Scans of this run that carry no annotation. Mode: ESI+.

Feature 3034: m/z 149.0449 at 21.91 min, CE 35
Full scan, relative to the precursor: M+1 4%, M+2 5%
121.068 (45), 131.146 (31), 133.015 (999)

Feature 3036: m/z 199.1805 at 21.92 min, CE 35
74.030 (631), 100.034 (261), 117.142 (63), 139.086 (33), 158.013 (999), 181.140 (162)

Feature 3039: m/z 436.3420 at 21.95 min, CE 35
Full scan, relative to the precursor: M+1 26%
390.315 (207), 391.042 (999), 418.178 (35)

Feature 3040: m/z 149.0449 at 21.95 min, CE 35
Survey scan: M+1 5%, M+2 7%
133.006 (999)

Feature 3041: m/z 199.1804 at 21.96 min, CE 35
74.080 (547), 100.055 (219), 157.976 (999), 163.155 (58), 181.018 (205)

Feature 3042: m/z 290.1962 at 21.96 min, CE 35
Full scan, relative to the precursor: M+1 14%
127.150 (36), 137.019 (48), 145.925 (37), 155.852 (72), 171.132 (124), 216.255 (41), 217.853 (69), 227.052 (599), 231.275 (45), 236.973 (66), 244.178 (142), 245.029 (688), 246.180 (122), 248.061 (32), 249.009 (999), 250.077 (55), 254.108 (116), 255.261 (76), 261.961 (84), 266.864 (123), 271.758 (204), 273.053 (597), 273.835 (131), 275.728 (154)

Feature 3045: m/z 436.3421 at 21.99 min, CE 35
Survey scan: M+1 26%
390.987 (999)

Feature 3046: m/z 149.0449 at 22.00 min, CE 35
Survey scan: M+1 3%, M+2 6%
121.131 (44), 132.995 (999)

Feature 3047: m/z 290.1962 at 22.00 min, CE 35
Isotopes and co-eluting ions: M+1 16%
96.980 (62), 156.137 (37), 172.006 (66), 185.154 (46), 227.099 (796), 228.038 (40), 231.039 (47), 233.766 (49), 244.143 (45), 245.029 (359), 246.006 (33), 247.030 (54), 249.043 (638), 267.285 (37), 272.182 (579), 273.093 (999), 274.041 (57), 282.341 (48)

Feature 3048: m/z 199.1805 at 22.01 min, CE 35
127.109 (32), 158.025 (999), 163.173 (48), 181.164 (149)

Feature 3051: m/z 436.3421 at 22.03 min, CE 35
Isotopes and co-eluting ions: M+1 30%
389.972 (35), 390.964 (999)

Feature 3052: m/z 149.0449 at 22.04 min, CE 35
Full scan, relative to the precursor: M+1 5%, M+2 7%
121.075 (51), 133.001 (999)

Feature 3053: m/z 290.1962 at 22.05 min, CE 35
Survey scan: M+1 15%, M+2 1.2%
157.081 (110), 188.214 (50), 218.124 (41), 225.989 (110), 227.104 (923), 230.174 (94), 243.742 (117), 245.107 (677), 246.062 (45), 248.947 (569), 254.825 (86), 262.995 (62), 267.040 (253), 272.174 (999), 273.078 (899), 278.106 (36)

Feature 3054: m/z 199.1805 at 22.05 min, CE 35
74.013 (665), 100.086 (277), 117.110 (57), 158.049 (999), 181.040 (204)

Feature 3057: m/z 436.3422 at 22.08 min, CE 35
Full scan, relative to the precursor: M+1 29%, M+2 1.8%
390.912 (999)

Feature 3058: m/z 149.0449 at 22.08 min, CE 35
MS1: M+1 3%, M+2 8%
107.126 (39), 133.108 (999)

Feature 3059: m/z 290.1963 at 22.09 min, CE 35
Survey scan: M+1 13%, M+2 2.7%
171.144 (40), 226.094 (42), 226.962 (681), 231.090 (37), 232.086 (56), 244.039 (114), 245.045 (331), 248.300 (60), 249.000 (222), 254.214 (53), 255.109 (100), 272.952 (999), 276.204 (84), 278.325 (50)

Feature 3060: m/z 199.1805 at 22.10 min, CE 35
72.073 (33), 74.037 (731), 100.083 (254), 117.131 (67), 157.996 (999), 181.098 (212)

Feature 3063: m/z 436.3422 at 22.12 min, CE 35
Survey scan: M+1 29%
390.313 (55), 390.991 (999)

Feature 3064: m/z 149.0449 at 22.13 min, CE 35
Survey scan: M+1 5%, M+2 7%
121.075 (43), 131.132 (34), 132.999 (999)

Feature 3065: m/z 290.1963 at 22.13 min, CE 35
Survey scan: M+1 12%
172.196 (43), 174.113 (52), 185.106 (61), 227.082 (196), 244.102 (159), 245.161 (201), 246.301 (39), 246.916 (45), 248.888 (369), 254.283 (69), 255.313 (52), 261.952 (63), 266.979 (73), 272.230 (386), 273.074 (999)

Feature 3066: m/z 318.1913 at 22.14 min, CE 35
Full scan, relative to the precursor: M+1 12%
97.082 (101), 121.086 (75), 122.993 (163), 141.163 (248), 153.026 (89), 155.013 (268), 158.938 (487), 177.092 (164), 183.000 (79), 192.071 (86), 196.847 (91), 198.987 (56), 213.801 (90), 214.907 (56), 219.191 (52), 237.114 (707), 242.000 (82), 245.050 (39), 253.843 (58), 255.112 (999), 259.123 (42), 265.179 (201), 272.042 (317), 273.233 (729), 275.194 (122), 276.790 (913), 280.221 (156), 282.168 (161), 282.974 (126), 290.108 (55), 291.081 (42), 300.085 (560), 301.055 (178), 308.921 (145)

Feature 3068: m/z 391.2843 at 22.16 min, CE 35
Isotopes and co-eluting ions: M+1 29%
149.043 (999), 150.138 (43), 167.031 (240), 259.822 (57), 278.911 (419), 326.988 (39), 329.069 (30), 344.827 (44), 347.021 (40), 349.965 (38)

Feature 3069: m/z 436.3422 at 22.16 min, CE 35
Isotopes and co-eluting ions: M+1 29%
373.023 (37), 390.471 (210), 391.113 (999), 417.760 (37)

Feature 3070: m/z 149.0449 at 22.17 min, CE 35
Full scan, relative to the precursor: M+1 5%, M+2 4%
121.005 (63), 131.038 (36), 133.079 (999)

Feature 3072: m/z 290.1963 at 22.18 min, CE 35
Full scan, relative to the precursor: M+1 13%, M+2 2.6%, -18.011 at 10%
101.008 (67), 169.180 (170), 174.184 (140), 185.104 (34), 209.151 (168), 210.175 (43), 227.040 (999), 245.188 (381), 249.041 (630), 262.241 (44), 267.060 (178), 268.198 (57), 272.095 (352), 272.981 (959), 287.830 (31)

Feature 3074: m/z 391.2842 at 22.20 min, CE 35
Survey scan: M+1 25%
148.989 (999), 150.072 (40), 166.981 (189), 259.747 (72), 278.943 (315), 280.052 (31), 344.777 (31), 346.938 (31), 373.106 (40)

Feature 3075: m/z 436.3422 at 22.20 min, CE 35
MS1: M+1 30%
390.987 (999)

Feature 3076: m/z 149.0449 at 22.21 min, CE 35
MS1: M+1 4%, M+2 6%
121.071 (42), 133.035 (999)

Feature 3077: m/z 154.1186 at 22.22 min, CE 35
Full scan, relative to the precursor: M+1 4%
71.100 (237), 83.030 (36), 86.066 (32), 95.090 (110), 108.135 (44), 110.064 (999), 111.085 (220), 112.110 (305), 113.061 (959), 113.948 (244), 124.069 (50), 126.014 (448), 130.847 (30), 136.935 (122), 139.015 (66)

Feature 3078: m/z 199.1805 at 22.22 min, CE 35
74.076 (700), 100.113 (248), 117.138 (81), 153.136 (31), 158.044 (999), 181.140 (158)

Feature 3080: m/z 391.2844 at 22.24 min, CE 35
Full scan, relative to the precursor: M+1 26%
149.084 (999), 150.137 (51), 167.054 (208), 278.968 (339), 309.104 (32), 327.054 (61), 345.062 (46), 347.214 (38), 349.832 (34), 372.152 (38), 373.068 (38)

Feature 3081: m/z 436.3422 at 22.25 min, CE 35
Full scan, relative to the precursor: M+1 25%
390.942 (999)

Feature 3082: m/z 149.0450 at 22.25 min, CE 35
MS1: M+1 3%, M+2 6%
121.108 (55), 132.979 (999)

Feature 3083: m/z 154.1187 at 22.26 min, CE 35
71.069 (231), 73.988 (86), 84.039 (50), 90.926 (163), 92.078 (216), 93.009 (95), 94.981 (44), 109.983 (999), 111.091 (114), 113.096 (832), 114.115 (203), 116.004 (50), 125.884 (404), 132.860 (56), 135.973 (386), 154.118 (46)

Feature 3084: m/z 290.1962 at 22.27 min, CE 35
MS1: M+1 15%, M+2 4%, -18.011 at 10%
100.943 (57), 155.937 (51), 163.979 (37), 169.103 (186), 218.073 (45), 227.024 (577), 233.160 (84), 244.185 (116), 245.062 (458), 248.975 (699), 250.006 (79), 269.973 (70), 272.209 (593), 272.950 (999)

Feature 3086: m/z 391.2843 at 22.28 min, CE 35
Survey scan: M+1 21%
149.083 (999), 150.181 (60), 167.091 (235), 259.764 (55), 279.040 (370), 326.718 (33), 345.043 (32), 346.976 (33), 349.833 (47), 372.184 (31), 373.003 (45)

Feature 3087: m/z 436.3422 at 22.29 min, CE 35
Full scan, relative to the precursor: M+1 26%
390.942 (999)

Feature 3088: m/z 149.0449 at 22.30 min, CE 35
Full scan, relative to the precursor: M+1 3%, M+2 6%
121.082 (50), 133.024 (999)

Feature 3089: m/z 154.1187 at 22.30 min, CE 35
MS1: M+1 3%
57.955 (137), 71.062 (117), 90.931 (94), 91.984 (96), 95.020 (116), 107.988 (95), 109.095 (278), 110.026 (976), 111.851 (45), 113.038 (999), 114.018 (173), 125.046 (116), 125.948 (256), 132.142 (107), 134.117 (135), 136.076 (420), 137.083 (57)

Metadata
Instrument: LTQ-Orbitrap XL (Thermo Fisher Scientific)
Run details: blank or medium control
Title: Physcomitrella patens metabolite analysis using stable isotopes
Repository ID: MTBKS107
